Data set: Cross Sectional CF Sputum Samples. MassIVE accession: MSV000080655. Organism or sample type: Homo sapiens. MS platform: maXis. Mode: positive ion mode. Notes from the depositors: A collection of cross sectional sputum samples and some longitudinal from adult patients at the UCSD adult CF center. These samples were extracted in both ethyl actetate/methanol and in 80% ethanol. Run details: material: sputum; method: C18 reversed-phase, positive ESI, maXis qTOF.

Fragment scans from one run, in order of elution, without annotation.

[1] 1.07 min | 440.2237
(116.070;276)
(130.099;188)
(173.090;1000)
(197.104;315)
(241.176;210)
(255.142;224)
(256.138;229)
(268.170;227)
(297.167;262)
(440.226;367)

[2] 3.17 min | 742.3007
(173.089;322)
(186.121;190)
(229.154;1000)
(283.104;226)
(354.180;259)
(498.297;209)
(600.223;211)
(738.315;229)
(740.489;186)
(742.303;290)

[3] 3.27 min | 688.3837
(129.105;287)
(157.098;298)
(229.153;298)
(270.146;339)
(357.177;298)
(369.207;347)
(387.221;1000)
(549.195;294)
(553.253;287)
(688.384;316)

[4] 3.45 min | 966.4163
(204.083;245)
(229.150;250)
(584.207;198)
(612.290;229)
(640.293;1000)
(641.298;716)
(710.271;220)
(738.269;339)
(868.437;245)
(966.415;248)

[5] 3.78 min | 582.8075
(120.080;181)
(177.100;486)
(205.096;387)
(243.168;1000)
(245.075;217)
(279.133;416)
(292.167;258)
(304.164;194)
(389.219;176)
(473.233;217)

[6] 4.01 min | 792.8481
(187.142;282)
(205.085;149)
(229.152;1000)
(233.146;192)
(390.212;131)
(455.173;198)
(502.937;139)
(625.344;139)
(663.746;147)
(757.197;137)

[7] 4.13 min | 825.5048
(199.175;191)
(227.176;185)
(284.125;285)
(285.122;232)
(342.246;166)
(397.205;214)
(486.255;1000)
(487.262;296)
(599.344;394)
(825.502;277)

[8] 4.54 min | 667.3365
(136.076;230)
(173.129;1000)
(189.100;180)
(201.123;872)
(229.117;208)
(260.161;182)
(331.223;223)
(428.285;479)
(429.289;294)
(591.340;351)

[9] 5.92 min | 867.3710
(136.078;130)
(164.927;134)
(259.139;125)
(259.892;143)
(386.198;138)
(401.217;151)
(437.186;340)
(453.166;1000)
(454.169;443)
(519.939;149)

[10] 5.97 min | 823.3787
(116.902;159)
(122.093;205)
(162.045;159)
(217.249;150)
(251.144;181)
(409.173;162)
(437.195;1000)
(438.196;444)
(558.224;152)
(614.012;150)

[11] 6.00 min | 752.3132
(135.006;122)
(244.131;81)
(337.104;224)
(339.033;74)
(357.438;80)
(363.129;84)
(367.090;80)
(437.192;1000)
(438.196;204)
(439.195;80)

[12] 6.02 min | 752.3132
(221.107;125)
(330.095;106)
(337.101;167)
(338.113;115)
(393.254;99)
(416.929;111)
(437.191;1000)
(438.199;585)
(439.196;192)
(440.195;109)
